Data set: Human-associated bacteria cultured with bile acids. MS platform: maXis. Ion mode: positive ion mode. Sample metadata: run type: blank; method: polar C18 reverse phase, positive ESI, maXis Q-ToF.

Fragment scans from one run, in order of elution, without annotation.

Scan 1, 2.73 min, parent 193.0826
strong (>30%): 135.0439 107.0486
medium (5-30%): 79.0537 108.0530 183.1306 136.0491 100.9590 97.9322 113.0681 149.9438
weak (<5%): 84.9582 145.0998 190.9627 158.9308

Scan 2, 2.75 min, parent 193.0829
strong (>30%): 135.0442
medium (5-30%): 107.0488 77.0385 162.1106 136.0574 91.0559 123.0575 179.0791 177.0112 152.0927 103.0465 84.9593 107.9256 120.9788 108.0529
weak (<5%): 165.9276 99.0039 140.8964 115.9980

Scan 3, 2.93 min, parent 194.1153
strong (>30%): 135.0430 107.0492
medium (5-30%): 153.0215 152.9566 151.9642 84.9588 141.9921 109.0547 125.0708 178.9173 122.9837 108.0486 98.9745 151.1022 140.9493 141.0316 109.0393 123.0820 115.9636 135.0896 175.0348 137.0647
weak (<5%): 111.9854 137.1027

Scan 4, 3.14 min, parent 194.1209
strong (>30%): 135.0454 107.0492
medium (5-30%): 123.0135 90.9004 118.9195 134.0749 108.0560 169.1358 76.9299 164.0534 109.9253 85.0106 79.9790 77.0378 183.9147 149.1094 161.0378 144.9303 97.9927

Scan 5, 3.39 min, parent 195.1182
strong (>30%): 135.0431
medium (5-30%): 107.0498 98.0578 95.0476 192.8842 136.9304 161.0422 132.9691 161.9979 133.0131 108.0511 136.0470 132.9290 123.0637 148.9884
weak (<5%): 186.0098 86.9750 89.0598 178.8849

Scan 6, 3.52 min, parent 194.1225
strong (>30%): 135.0440 107.0511
medium (5-30%): 140.9532 136.0472 153.9526 176.0582 103.0560 119.0836 152.9653 179.0380 133.0726 99.9800 136.9288 133.0165 151.9702 106.0711 187.2075 192.1761
weak (<5%): 77.0399 178.9048 134.9337 89.0384

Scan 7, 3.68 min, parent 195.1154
strong (>30%): 135.0440 107.0494
medium (5-30%): 137.9488 84.9608 116.9344 136.0476 182.9559 80.0515 135.0131 164.0413 108.0526 137.1653 154.9438 152.0805 125.0838 82.0154

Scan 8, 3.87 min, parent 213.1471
strong (>30%): 84.9594
medium (5-30%): 86.0953 97.9920 183.1499 133.9306 209.9507 125.9862 110.9994 160.1165 90.9035 138.1261 137.0001 158.9270 163.9058 98.0570 153.0250 115.9554 197.0043 84.0297 88.9510 109.1008 114.0958 200.0435 141.0680 211.0369 194.9500 109.9271 161.0434

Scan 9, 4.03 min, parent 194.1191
strong (>30%): 135.0434 107.0491
medium (5-30%): 194.1201 154.0726 95.0612 90.9089 131.0743 154.9632 123.0237 176.8960 141.9567
weak (<5%): 108.0013

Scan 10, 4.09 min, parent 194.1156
strong (>30%): 107.0482 135.0446
medium (5-30%): 136.0468 194.1138 149.0094 79.0573 119.9425 148.0863 144.9092 84.0789 108.9337 154.0748 176.0874 109.0427 122.0183 118.9195 130.9683 135.9629 139.0060 135.0057

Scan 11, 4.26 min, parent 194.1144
strong (>30%): 107.0497 135.0447
medium (5-30%): 194.1153 136.0473 177.1012 109.0743 108.0564 114.9256 138.0688 105.0431 101.9526 168.9193 170.0368 160.9127 139.0045 134.9402
weak (<5%): 125.9414

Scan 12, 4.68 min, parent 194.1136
strong (>30%): 135.0442 107.0475
medium (5-30%): 136.0466 174.9676 194.1145 137.0990 192.1224 148.0746 98.0597 84.9608 80.9921 83.9768 90.9025 110.0216 155.0705 172.9794 108.0515 135.0134 178.9332
weak (<5%): 146.1675

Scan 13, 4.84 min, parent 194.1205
strong (>30%): 135.0442
medium (5-30%): 107.0500 136.0473 92.9087 177.0973 105.0687 83.9292 134.0836 160.9196 124.0943
weak (<5%): 139.0055 109.0196

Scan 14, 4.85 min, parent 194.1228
strong (>30%): 135.0435 107.0482
medium (5-30%): 150.0215 133.0197 120.0876 79.0624 98.0585 130.9192 86.9780 133.0618
weak (<5%): 151.1265 118.9096 124.0048

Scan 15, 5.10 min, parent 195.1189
strong (>30%): 135.0449 107.0493
medium (5-30%): 97.0793 108.0521 115.9562 108.0695 136.0458

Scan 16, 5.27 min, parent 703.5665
strong (>30%): 184.0731
medium (5-30%): 186.0862 439.2487 362.8785 644.9528 192.9348 395.9842 476.8378 322.0120 583.8083 214.9324 398.8346 466.8178 493.9537 80.9508 409.0087 644.0195 680.9675 515.0071 520.8082 526.8169 643.9913 660.9167 438.9547 90.9761 284.2004 523.8049 643.0596

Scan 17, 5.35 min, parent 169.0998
strong (>30%): 84.9602
medium (5-30%): 125.9875 98.0957 85.9623 86.9555 102.9715 149.9868

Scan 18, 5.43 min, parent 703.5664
strong (>30%): 184.0728
medium (5-30%): 644.0108 296.8804 406.9575 529.7614 656.6645 98.9824 385.9331 430.8132 593.1418 83.0601 364.8889 400.7625 508.8719 513.8808 162.9154 616.3493 518.8975 158.0858 460.8593 468.7474 226.9493
weak (<5%): 236.9314 366.8936 499.1208 227.0937 344.9533 414.8361

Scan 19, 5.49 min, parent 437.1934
strong (>30%): 437.1895
medium (5-30%): 238.9481 371.7792 315.1512 188.9220 314.8831 183.9993 328.8694 214.0260 324.1762 90.9772 250.9923 301.8798 176.9750 411.2599 128.9587 213.0519 318.7941 234.9298 424.8207 381.1014 136.1174

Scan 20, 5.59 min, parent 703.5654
strong (>30%): 184.0736
medium (5-30%): 644.0129 185.0821 90.9757 226.9488 384.0567 361.8478 185.9838 398.1298 125.0021 372.0559 172.9940 238.9067 621.0131 396.8354 216.0949 83.0610 448.8454 645.0129 84.9592 158.9639 522.8494 365.0305 446.7860 645.5552 244.0155 550.8002 368.8808

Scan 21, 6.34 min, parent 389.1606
strong (>30%): 247.0445 229.0312
medium (5-30%): 248.0496 211.0242 305.0709 323.0741 184.8909 287.0485 324.0725 361.0278 111.0857 91.0541 79.0529 288.0629 281.0585 335.1703 212.0289 386.3933 387.1743 172.0142 325.0303 341.1549 191.0967 201.0175 248.1820
weak (<5%): 253.0790 341.1972 227.0062

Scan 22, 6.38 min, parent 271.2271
strong (>30%): 186.2216 133.1052 88.0769 107.0915 256.2568 95.0850
medium (5-30%): 144.9953 150.0559 243.1396 93.0619

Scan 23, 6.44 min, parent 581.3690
strong (>30%): 581.3668
medium (5-30%): 184.8856 128.9569 527.4778 163.0922 378.2452 218.0788 252.8745 182.0464 254.1694 254.8868 284.9138 217.1196 380.2586 379.1741 312.8822 197.0638 387.1309 362.2425 579.5501 142.9664 200.9537 421.2476 458.7999 579.3461 464.8733 474.9838 543.4736

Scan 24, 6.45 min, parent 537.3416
strong (>30%): 537.3347
medium (5-30%): 200.9519 128.9515 171.0885 350.0840 143.0962 287.1514 90.9605 184.0775 535.8140 81.0679 295.1614 198.9979 262.9238 496.8933
weak (<5%): 445.2996 235.9993 242.9394

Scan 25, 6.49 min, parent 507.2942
strong (>30%): 507.2903
medium (5-30%): 120.0796 224.8842 359.2215 361.2834 421.1320 109.0665 395.1693 90.9749 158.9614 304.9077 179.1087 505.3253 88.9980 488.0393 383.3065 505.2906
weak (<5%): 333.1915 215.0828 246.9490

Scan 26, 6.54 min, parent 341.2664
strong (>30%): 341.2654
medium (5-30%): 184.0734 265.2745 98.9827 98.1057 207.1470 322.3204 186.0353 107.0864 339.2469 166.0658 165.0924 124.9975 264.2729 227.2181
weak (<5%): 305.2350

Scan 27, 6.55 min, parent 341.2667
strong (>30%): 341.2651
medium (5-30%): 264.2701 128.1051 122.1031 246.1446 80.0602 159.0766 339.1866 123.0798 163.1477 217.1612 177.1267 318.1910 302.1340

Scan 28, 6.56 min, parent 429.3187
strong (>30%): 429.3180
medium (5-30%): 158.9665 90.9774
weak (<5%): 385.2137 226.9600 311.3079 268.9531 427.4143 312.2996 104.9910 410.8195 261.1264 427.2870 427.2497 96.0789 269.1068 388.0094 413.2746 226.9141 255.2294 343.2907 290.8437 159.9653 427.3308

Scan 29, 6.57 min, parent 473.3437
strong (>30%): 473.3434
medium (5-30%): 291.1677 82.9449
weak (<5%): 231.1377 471.7698 212.9328 212.9568 237.8979 250.1731 272.0996

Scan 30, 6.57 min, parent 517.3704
strong (>30%): 517.3727
medium (5-30%): 224.8763 128.9538 427.1340 503.1985
weak (<5%): 247.1285 485.3419 459.3254 228.2300 448.3010 496.4006 457.2958 185.9862 225.0389 309.1250 515.1702 216.9160 306.9700
